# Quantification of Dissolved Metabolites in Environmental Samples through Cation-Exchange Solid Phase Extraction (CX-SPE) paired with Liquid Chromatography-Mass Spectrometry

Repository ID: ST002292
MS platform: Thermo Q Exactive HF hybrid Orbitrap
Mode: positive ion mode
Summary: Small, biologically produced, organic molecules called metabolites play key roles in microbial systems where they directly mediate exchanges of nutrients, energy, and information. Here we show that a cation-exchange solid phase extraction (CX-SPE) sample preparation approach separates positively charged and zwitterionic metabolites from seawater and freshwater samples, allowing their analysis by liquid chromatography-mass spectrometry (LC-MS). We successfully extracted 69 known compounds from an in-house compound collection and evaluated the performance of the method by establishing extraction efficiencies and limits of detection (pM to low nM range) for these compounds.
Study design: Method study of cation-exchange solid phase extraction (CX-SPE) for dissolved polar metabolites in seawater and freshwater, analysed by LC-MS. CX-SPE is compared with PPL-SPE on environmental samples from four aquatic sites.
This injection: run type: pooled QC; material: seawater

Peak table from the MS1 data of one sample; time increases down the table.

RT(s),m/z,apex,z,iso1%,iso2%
257,220.170,1.8e4,-,-,-
257,164.118,1.7e4,-,-,-
258,67.030,1.8e4,-,-,-
259,242.285,1.9e4,-,-,-
259,155.087,1.8e4,-,-,-
259,354.337,3.3e4,-,-,-
259,164.093,2.4e4,-,-,-
259,149.014,2.2e4,-,-,-
259,182.191,1.7e4,-,-,-
260,493.327,2.4e4,-,-,-
260,140.034,2.1e4,-,-,-
260,452.322,1.8e4,-,-,-
261,261.121,2.5e4,-,-,-
261,177.114,2.0e4,-,-,-
261,82.946,1.9e4,-,-,-
261,135.044,1.8e4,-,-,-
263,115.087,7.9e4,-,-,-
263,312.276,4.2e4,-,-,-
263,214.126,2.7e4,-,-,-
263,195.113,2.2e4,-,-,-
263,106.066,1.7e4,-,-,-
264,382.201,2.2e4,-,-,-
264,506.205,1.8e4,-,-,-
264,708.511,1.8e4,-,-,-
265,506.040,2.7e4,-,-,-
265,216.124,1.9e4,-,-,-
265,464.993,1.8e4,-,-,-
267,68.050,3.3e4,-,-,-
267,230.118,1.9e4,-,-,-
267,176.118,1.7e4,-,-,-
267,240.123,1.7e4,-,-,-
268,108.056,2.2e4,-,-,-
268,316.321,2.0e4,-,-,-
270,410.183,2.1e4,-,-,-
270,198.113,2.0e4,-,-,-
271,216.066,2.0e4,-,-,-
272,137.082,2.8e4,-,-,-
272,354.337,2.5e4,-,-,-
272,85.040,2.4e4,-,-,-
272,202.108,2.0e4,-,-,-
272,218.211,1.8e4,-,-,-
273,136.076,2.2e4,-,-,-
273,141.102,1.7e4,-,-,-
274,258.243,1.8e4,-,-,-
274,261.160,1.7e4,-,-,-
274,166.080,1.4e5,-,-,-
274,275.278,4.0e4,-,-,-
274,156.138,3.3e4,-,-,-
274,156.077,3.0e4,-,-,-
274,148.112,2.6e4,-,-,-
274,398.994,2.3e4,-,-,-
274,298.176,2.1e4,-,-,-
274,212.164,2.0e4,-,-,-
275,136.051,2.7e4,-,-,-
275,98.097,2.1e4,-,-,-
275,452.322,2.0e4,-,-,-
275,421.233,1.8e4,-,-,-
276,178.986,2.4e4,-,-,-
276,135.055,2.3e4,-,-,-
276,316.176,2.0e4,-,-,-
277,149.038,3.2e4,-,-,-
277,213.160,2.8e4,-,-,-
277,167.045,2.7e4,-,-,-
277,382.110,2.3e4,-,-,-
277,405.135,2.2e4,-,-,-
277,175.098,2.2e4,-,-,-
277,149.014,2.1e4,-,-,-
277,244.118,2.0e4,-,-,-
277,406.223,2.0e4,-,-,-
277,111.081,1.7e4,-,-,-
277,436.342,1.7e4,-,-,-
278,384.157,3.8e4,-,-,-
278,371.327,2.3e4,-,-,-
278,61.048,2.2e4,-,-,-
278,422.203,1.9e4,-,-,-
278,211.169,1.7e4,-,-,-
279,87.092,1.4e5,-,-,-
279,388.197,2.2e4,-,-,-
279,297.192,2.1e4,-,-,-
279,101.108,1.8e4,-,-,-
279,182.081,1.7e4,-,-,-
280,137.046,6.8e4,-,-,-
280,279.159,2.6e4,-,-,-
281,135.097,5.7e4,-,-,-
281,198.112,2.9e4,-,-,-
281,493.327,2.2e4,-,-,-
282,120.102,3.7e4,-,-,-
282,112.040,2.5e4,-,-,-
282,82.049,1.9e4,-,-,-
282,100.051,1.8e4,-,-,-
282,370.186,1.8e4,-,-,-
282,335.978,1.7e4,-,-,-
283,383.153,2.1e5,-,-,-
283,272.144,4.8e4,-,-,-
283,126.078,3.7e4,-,-,-
283,163.075,3.4e4,-,-,-
283,302.138,2.8e4,-,-,-
283,251.055,2.8e4,-,-,-
283,352.321,1.9e4,-,-,-
283,230.118,1.9e4,-,-,-
284,112.062,1.9e5,-,-,-
284,117.066,1.4e5,-,-,-
284,96.056,6.0e4,-,-,-
284,98.097,2.5e4,-,-,-
284,144.081,2.5e4,-,-,-
284,194.129,2.1e4,-,-,-
284,179.118,2.1e4,-,-,-
284,179.064,2.1e4,-,-,-
284,421.049,2.0e4,-,-,-
284,304.176,1.7e4,-,-,-
285,131.082,2.2e4,-,-,-
285,289.176,1.7e4,-,-,-
286,135.067,2.6e4,-,-,-
286,214.127,2.3e4,-,-,-
287,134.118,4.1e4,-,-,-
287,299.160,2.3e4,-,-,-
287,134.097,2.1e4,-,-,-
287,220.169,1.9e4,-,-,-
287,321.050,1.9e4,-,-,-
287,86.097,1.8e4,-,-,-
287,313.176,1.5e5,-,-,-
287,479.192,1.1e5,-,-,-
287,163.050,1.1e5,-,-,-
287,484.177,4.8e4,-,-,-
287,85.029,3.9e4,-,-,-
287,358.234,3.0e4,-,-,-
287,518.085,2.7e4,-,-,-
287,331.202,2.5e4,-,-,-
287,158.118,2.3e4,-,-,-
287,108.056,2.2e4,-,-,-
287,181.102,2.2e4,-,-,-
287,106.066,1.9e4,-,-,-
287,257.165,1.9e4,-,-,-
287,100.087,1.9e4,-,-,-
287,340.123,1.9e4,-,-,-
287,297.192,1.7e4,-,-,-
288,234.159,4.6e4,-,-,-
288,226.108,3.7e4,-,-,-
288,212.901,2.5e4,-,-,-
288,269.101,2.5e4,-,-,-
288,371.229,2.3e4,-,-,-
288,150.092,2.3e4,-,-,-
288,506.206,2.1e4,-,-,-
288,344.228,1.9e4,-,-,-
288,294.206,1.7e4,-,-,-
289,622.941,2.0e4,-,-,-
290,269.108,2.1e5,-,-,-
290,343.296,7.0e4,-,-,-
290,576.138,4.4e4,-,-,-
290,294.134,2.1e4,-,-,-
290,323.175,2.0e4,-,-,-
291,297.049,4.3e4,-,-,-
291,383.400,2.6e4,-,-,-
291,89.108,2.3e4,-,-,-
291,397.398,1.9e4,-,-,-
291,298.176,1.7e4,-,-,-
292,153.066,2.3e4,-,-,-
292,177.114,1.9e4,-,-,-
293,140.107,2.5e4,-,-,-
293,666.002,1.8e4,-,-,-
294,252.138,2.6e4,-,-,-
294,67.030,2.5e4,-,-,-
294,176.092,2.4e4,-,-,-
294,315.158,2.2e4,-,-,-
294,117.103,1.9e4,-,-,-
295,135.067,2.3e4,-,-,-
295,137.082,2.1e4,-,-,-
296,93.041,1.7e5,-,-,-
296,620.943,4.3e4,-,-,-
296,84.081,4.1e4,-,-,-
296,141.114,3.3e4,-,-,-
296,227.164,3.0e4,-,-,-
296,247.166,2.6e4,-,-,-
296,381.110,2.4e4,-,-,-
296,281.150,2.1e4,-,-,-
296,151.033,2.0e4,-,-,-
296,103.956,2.0e4,-,-,-
296,581.123,1.8e4,-,-,-
297,209.154,4.1e4,-,-,-
297,372.078,4.0e4,-,-,-
297,272.092,3.3e4,-,-,-
297,173.081,2.5e4,-,-,-
297,89.035,1.9e4,-,-,-
297,140.986,1.9e4,-,-,-
297,255.207,1.9e4,-,-,-
297,289.176,1.8e4,-,-,-
298,228.123,1.5e5,-,-,-
298,487.654,3.2e4,-,-,-
298,229.199,3.0e4,-,-,-
298,313.143,3.0e4,-,-,-
298,216.095,2.7e4,-,-,-
298,493.327,2.5e4,-,-,-
298,127.062,2.4e4,-,-,-
298,383.400,2.3e4,-,-,-
298,406.057,2.1e4,-,-,-
298,172.884,2.0e4,-,-,-
298,399.347,2.0e4,-,-,-
298,249.124,1.8e4,-,-,-
298,140.071,4.5e4,-,-,-
298,354.051,4.2e4,-,-,-
